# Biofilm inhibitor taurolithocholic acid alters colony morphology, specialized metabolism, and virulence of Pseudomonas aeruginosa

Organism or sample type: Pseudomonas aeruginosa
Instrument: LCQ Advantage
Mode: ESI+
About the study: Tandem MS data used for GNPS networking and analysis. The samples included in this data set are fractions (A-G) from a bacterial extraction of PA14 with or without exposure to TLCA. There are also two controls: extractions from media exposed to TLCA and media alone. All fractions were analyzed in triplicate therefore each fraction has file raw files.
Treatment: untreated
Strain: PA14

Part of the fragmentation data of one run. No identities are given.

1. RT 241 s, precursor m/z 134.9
132.9 109
124.6 147
123.5 75
120.6 193
118.8 86
117.3 131
116.6 518
107.0 366
92.8 89
88.8 460
87.8 116
80.8 47
76.4 457
72.7 999
70.4 59
58.6 200
44.1 89

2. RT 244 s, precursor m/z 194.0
179.5 999
178.4 117
176.6 313
174.9 141
166.9 25
161.6 305
153.6 72
148.7 199
147.6 42
133.2 38
116.9 52
87.6 22
58.8 100

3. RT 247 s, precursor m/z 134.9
120.8 724
119.6 141
116.8 999
115.9 87
106.8 914
102.6 260
102.0 392
93.0 597
88.9 859
76.2 39
72.7 908
58.6 573
44.6 236

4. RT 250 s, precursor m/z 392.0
377.3 35
357.0 50
345.8 92
329.8 26
324.6 44
314.5 58
299.7 34
298.9 28
280.0 63
278.6 372
277.8 22
260.8 124
260.2 101
167.8 36
166.7 545
150.1 92
149.0 999
112.2 35

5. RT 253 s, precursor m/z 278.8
277.0 41
265.9 77
264.6 186
261.0 356
249.9 60
245.5 23
224.6 117
218.5 76
204.5 999
198.8 76
188.2 49
166.9 163
149.4 68
148.8 463

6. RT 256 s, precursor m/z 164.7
164.7 93
150.5 633
149.6 999
148.8 108
146.7 68
144.8 30
143.9 52
133.7 521
132.7 227
131.9 240
119.7 122
117.5 190
107.8 36
105.7 44
104.8 60
102.7 71
89.9 56
83.1 46

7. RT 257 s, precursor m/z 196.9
196.8 70
182.5 350
181.4 403
178.8 999
171.6 38
164.8 730
163.7 940
160.8 112
152.7 62
150.9 52
136.8 124
132.6 96
126.7 84
122.8 146
107.0 32
80.9 109

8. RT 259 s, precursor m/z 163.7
149.5 999
148.6 335
146.7 179
144.5 572
136.7 82
135.9 94
134.9 49
133.8 396
132.8 139
131.7 185
127.7 168
126.8 142
120.9 268
119.6 240
118.7 243
107.6 86
106.6 898
105.9 297
105.0 434
100.9 255
90.1 77
88.8 123

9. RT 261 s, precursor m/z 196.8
182.4 94
181.5 416
180.9 77
180.0 59
178.8 213
164.7 95
163.8 999
163.0 23
160.7 22
133.4 27

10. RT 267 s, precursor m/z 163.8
163.8 390
149.6 728
147.7 91
145.9 128
144.9 308
138.9 27
137.6 40
135.5 88
134.7 69
133.8 158
131.7 121
130.8 84
127.0 60
120.5 244
119.8 408
117.6 37
107.6 86
106.8 264
105.9 173
104.9 999
100.3 97
88.6 82

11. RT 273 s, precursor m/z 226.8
211.8 30
208.9 999
191.2 94
180.4 170
169.9 132
160.7 59
151.4 43
138.9 20
114.0 44
111.0 72
82.7 53
78.9 36

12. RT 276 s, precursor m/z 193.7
193.8 33
179.5 999
178.3 191
176.8 246
175.2 106
161.8 581
160.5 68
151.1 114
149.1 33
147.8 92
146.4 118
130.6 60
116.7 146

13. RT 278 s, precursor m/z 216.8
216.5 233
205.3 101
204.2 150
203.4 42
202.6 261
201.8 86
199.5 311
198.7 999
175.3 30
171.6 22
159.7 207
155.0 137
121.0 124
112.4 51
110.9 42
110.2 149

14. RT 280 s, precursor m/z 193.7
179.7 999
176.7 33
176.0 84
161.7 421
160.7 176
148.8 40
134.6 107
131.9 93
117.0 83
105.1 145
79.0 181
59.0 96

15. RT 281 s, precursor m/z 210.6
208.9 53
196.5 33
195.4 731
194.0 122
192.7 999
179.0 99
177.7 932
176.5 31
175.8 126
174.6 168
164.3 46
157.8 35
149.0 784
141.1 60
122.8 92
110.9 62
109.1 30
72.3 76
69.9 111

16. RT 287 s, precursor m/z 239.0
239.3 63
221.6 52
220.7 43
196.3 139
193.8 43
180.7 32
164.3 29
162.8 999
161.7 86
149.3 30
100.9 42
96.8 66

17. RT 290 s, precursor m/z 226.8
214.6 64
212.3 250
209.6 142
208.8 999
208.0 148
207.2 84
200.4 115
198.3 96
183.8 70
180.8 66
176.4 247
159.0 51
152.9 50
134.7 58
114.1 248
107.0 117

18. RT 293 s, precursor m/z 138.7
138.3 44
124.7 54
121.0 999
120.3 140
109.9 72
106.7 56
94.9 117
89.8 33
82.7 204
72.6 50
58.8 67

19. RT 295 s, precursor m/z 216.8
203.0 227
201.5 123
199.7 325
198.8 999
197.7 38
196.0 45
188.8 133
187.6 135
184.4 123
161.0 264
146.8 101
129.2 149
124.9 48
110.5 158
98.8 50

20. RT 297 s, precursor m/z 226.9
209.7 91
208.6 999
195.6 114
194.9 177
190.9 140
184.6 95
176.7 30
172.6 53
139.0 67
126.9 63
122.9 56
112.4 68
82.9 75

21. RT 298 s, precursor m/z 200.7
186.2 999
184.0 58
182.9 773
171.4 52
168.5 341
167.6 214
164.6 113
155.8 293
142.7 120
141.0 77
128.6 270
118.8 96
110.9 119

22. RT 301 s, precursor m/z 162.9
162.8 148
149.7 74
148.7 49
145.6 77
145.0 510
135.2 111
131.6 229
130.6 438
123.6 104
120.8 116
116.7 47
106.7 999
104.9 359
102.7 58
100.0 118
89.0 360
65.4 99

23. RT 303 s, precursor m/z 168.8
154.7 323
151.7 36
150.8 999
149.7 22
141.0 33
136.6 129
135.4 58
132.7 62
131.8 27
125.8 92
92.8 60

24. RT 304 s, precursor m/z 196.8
196.6 34
182.4 155
181.5 921
180.8 147
178.8 252
176.8 42
164.7 262
163.7 999
161.0 27
158.4 22
153.1 21
146.8 29
136.9 23
133.9 26
109.9 52
95.1 21

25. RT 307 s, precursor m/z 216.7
216.7 140
202.6 46
201.8 126
199.9 109
198.8 999
197.8 96
187.3 75
160.7 100
159.9 42
155.5 21
140.9 42
138.4 183
124.9 31
115.7 46
110.7 170

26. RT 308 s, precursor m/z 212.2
194.9 633
194.2 999
192.8 293
183.9 237
176.8 346
175.5 233
173.8 47
165.0 324
158.6 243
150.1 670
148.7 106
66.9 208

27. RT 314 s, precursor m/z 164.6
151.7 27
149.7 999
146.7 105
136.4 26
133.7 330
132.7 117
131.8 285
122.8 43
120.5 23
119.6 68
118.8 81
117.8 46
107.4 119
106.5 65
102.8 40
90.5 76

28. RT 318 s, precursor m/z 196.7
189.6 35
182.7 26
181.4 953
180.1 51
178.8 266
177.3 85
164.7 160
163.7 999
163.0 45
154.8 21
123.0 27
73.0 54

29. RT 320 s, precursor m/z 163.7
149.6 999
148.6 202
146.7 38
145.6 294
144.8 196
134.7 166
133.7 239
132.8 130
131.8 192
119.2 135
117.5 185
106.8 704
105.8 292
104.8 528
100.7 170
89.8 54
88.8 103

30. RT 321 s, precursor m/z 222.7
207.4 150
205.0 264
194.8 77
191.0 95
190.2 75
189.4 35
185.8 110
176.7 999
164.9 82
163.8 25
153.0 63
148.7 22
145.9 94
133.6 137

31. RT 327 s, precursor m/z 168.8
168.7 33
154.6 923
153.4 228
150.8 999
150.0 41
148.7 209
137.8 62
136.6 345
132.7 57
131.7 88
122.6 51
108.6 51
107.0 161
104.9 91
96.8 80
93.0 32
84.9 33
70.9 43
67.0 54

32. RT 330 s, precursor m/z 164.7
164.7 30
150.6 381
149.6 999
147.7 31
146.7 217
135.4 65
133.7 367
132.7 90
131.7 360
131.0 28
120.7 95
119.8 45
118.7 132
117.7 165
105.7 84
104.8 143
103.7 26

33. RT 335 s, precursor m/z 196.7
182.5 83
181.5 683
180.7 74
178.9 177
164.8 96
163.7 999
103.0 40

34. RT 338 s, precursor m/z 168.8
154.5 450
150.9 999
149.5 23
146.6 80
136.8 115
136.2 63
132.9 169
132.1 77
122.8 205
109.0 48
106.9 98
105.9 70
98.6 39
94.8 92

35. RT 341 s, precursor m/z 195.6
192.7 75
181.5 561
180.7 271
178.9 85
177.8 105
176.9 232
167.1 47
163.7 999
162.8 447
148.9 34
139.0 45
137.9 33
132.3 96
92.6 228
88.6 113

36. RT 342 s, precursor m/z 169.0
154.6 223
151.7 53
150.7 999
150.0 116
136.7 130
133.0 114
126.7 39
122.8 44
112.9 31
107.0 124
94.9 34
54.2 65

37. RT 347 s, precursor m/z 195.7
195.6 44
181.5 421
180.7 604
179.6 76
178.7 21
178.0 76
176.6 98
168.7 27
163.7 999
162.9 182
139.0 131
132.6 22
126.6 38
116.6 52
106.8 164
88.7 187
83.9 82

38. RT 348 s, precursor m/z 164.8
165.0 82
150.4 281
149.7 999
147.9 63
147.0 110
136.8 85
133.6 39
132.9 215
131.6 192
119.6 127
117.3 68
107.8 119
107.0 25
105.8 98
104.8 22
102.9 65
88.4 22
60.3 86

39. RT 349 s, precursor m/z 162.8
152.6 282
144.7 999
130.8 998
129.3 93
116.8 130
106.7 688
104.8 548
100.9 109
100.1 46
88.7 548
87.7 155

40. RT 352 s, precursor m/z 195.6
181.5 999
180.6 569
178.7 400
177.3 66
176.7 217
168.7 29
163.8 928
162.9 380
148.8 35
137.0 182
132.9 178
120.4 160
108.5 92

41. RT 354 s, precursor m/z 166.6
166.3 318
152.5 999
151.3 39
149.5 56
148.6 233
138.9 113
138.1 23
135.6 126
134.8 390
131.0 41
124.7 24
121.1 29
120.4 99
106.7 52
80.6 20

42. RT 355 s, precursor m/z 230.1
229.9 313
220.7 999
215.9 239
213.1 229
212.3 227
201.6 121
194.5 292
184.6 54
182.7 260
155.8 163
109.3 650

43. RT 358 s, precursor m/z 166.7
152.6 999
148.7 256
134.7 221
130.5 51
104.8 125
85.0 42

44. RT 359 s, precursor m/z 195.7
181.5 312
180.8 24
180.1 133
179.0 185
177.5 60
176.6 175
166.7 28
163.7 999
162.9 342
159.3 28
152.5 21
150.8 21
149.0 70
137.9 73
132.9 33
80.8 57

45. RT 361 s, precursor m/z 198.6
184.8 87
183.4 368
181.8 112
181.0 999
179.9 370
174.7 269
171.1 165
166.5 236
165.6 980
164.4 97
162.6 510
155.5 80
154.6 198
151.3 85
122.7 215
120.8 289
94.7 282
85.5 255

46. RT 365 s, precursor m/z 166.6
166.6 119
152.6 999
151.5 225
148.7 320
139.1 163
134.7 467
134.1 67
130.9 55
124.8 37
122.9 64
120.8 26
119.8 109
107.0 33
105.7 28
105.0 240
92.9 65
73.9 80

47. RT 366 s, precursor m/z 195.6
195.9 71
182.8 60
181.6 423
180.6 243
179.4 62
178.6 142
176.8 285
166.8 216
163.7 999
162.7 309
158.9 31
151.2 34
135.8 29
135.0 29
132.9 53
120.8 69
119.1 43
91.9 40
89.0 46

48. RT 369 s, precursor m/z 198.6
198.3 454
184.8 96
180.8 999
180.2 94
179.5 213
169.6 330
167.8 76
166.8 671
165.7 443
162.9 54
161.9 51
152.7 208
152.1 122
151.0 47
134.4 45
124.7 51
122.7 84
120.9 103
104.6 49
100.9 156

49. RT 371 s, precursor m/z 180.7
166.7 194
165.4 32
162.9 999
162.3 420
154.9 49
152.4 64
148.8 250
136.3 87
134.8 89
122.7 292
120.8 33
110.9 47
108.8 78
105.0 268
103.4 27
92.9 59
87.6 29

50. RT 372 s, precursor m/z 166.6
166.4 170
152.6 999
148.7 435
136.7 31
134.6 338
133.6 73
122.7 27
120.2 108
107.0 53
104.9 235
92.6 63

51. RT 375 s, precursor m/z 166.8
166.6 255
152.6 999
149.7 31
148.7 230
148.0 89
136.7 77
134.8 305
134.2 57
130.7 28
120.9 88
120.2 211
106.7 39
104.8 108

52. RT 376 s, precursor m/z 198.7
187.6 81
184.1 224
183.1 222
180.6 999
168.9 151
166.7 708
165.8 82
162.8 545
152.6 85
134.5 172
132.9 155
120.6 48
111.0 98

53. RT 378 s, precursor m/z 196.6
194.0 21
182.3 66
181.4 999
180.4 37
178.8 102
177.8 84
164.9 33
163.7 949
160.7 22

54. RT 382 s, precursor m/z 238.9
223.7 97
220.8 77
220.0 109
206.9 21
192.5 48
185.1 35
168.1 108
162.8 999
132.9 72
116.7 21
111.0 50

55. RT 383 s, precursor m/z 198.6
198.9 55
198.3 544
188.3 55
184.6 86
183.8 429
180.8 415
171.7 163
167.7 690
166.7 999
162.8 817
156.0 193
152.9 138
151.9 153
150.9 100
149.6 299
148.8 262
135.0 270
126.8 121
117.9 139
84.9 66
84.2 82
80.8 142

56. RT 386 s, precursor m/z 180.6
163.8 21
162.8 999
149.0 82
148.3 131
138.8 107
124.9 102
122.8 138
110.7 50
106.0 57
105.0 160

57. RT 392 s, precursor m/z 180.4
177.8 25
166.5 312
162.7 999
161.8 142
154.5 41
148.7 101
122.6 205
105.9 77
104.9 59

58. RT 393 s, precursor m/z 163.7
161.7 112
160.5 83
149.7 343
149.1 420
144.5 34
133.6 433
131.8 243
131.1 173
116.9 374
107.8 73
106.6 999
105.0 491
104.0 92
102.8 67
101.8 106
100.8 48
90.3 164
88.6 463

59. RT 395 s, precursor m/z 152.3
138.1 119
134.6 999
120.0 40
116.7 161
108.9 236
106.6 89
96.9 178
95.2 66
80.9 60

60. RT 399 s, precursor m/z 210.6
206.3 48
200.5 57
195.5 297
193.0 422
191.7 293
181.6 181
177.7 554
177.0 388
175.1 126
170.1 85
167.5 70
163.6 37
149.7 298
148.9 999
132.9 188
107.4 119
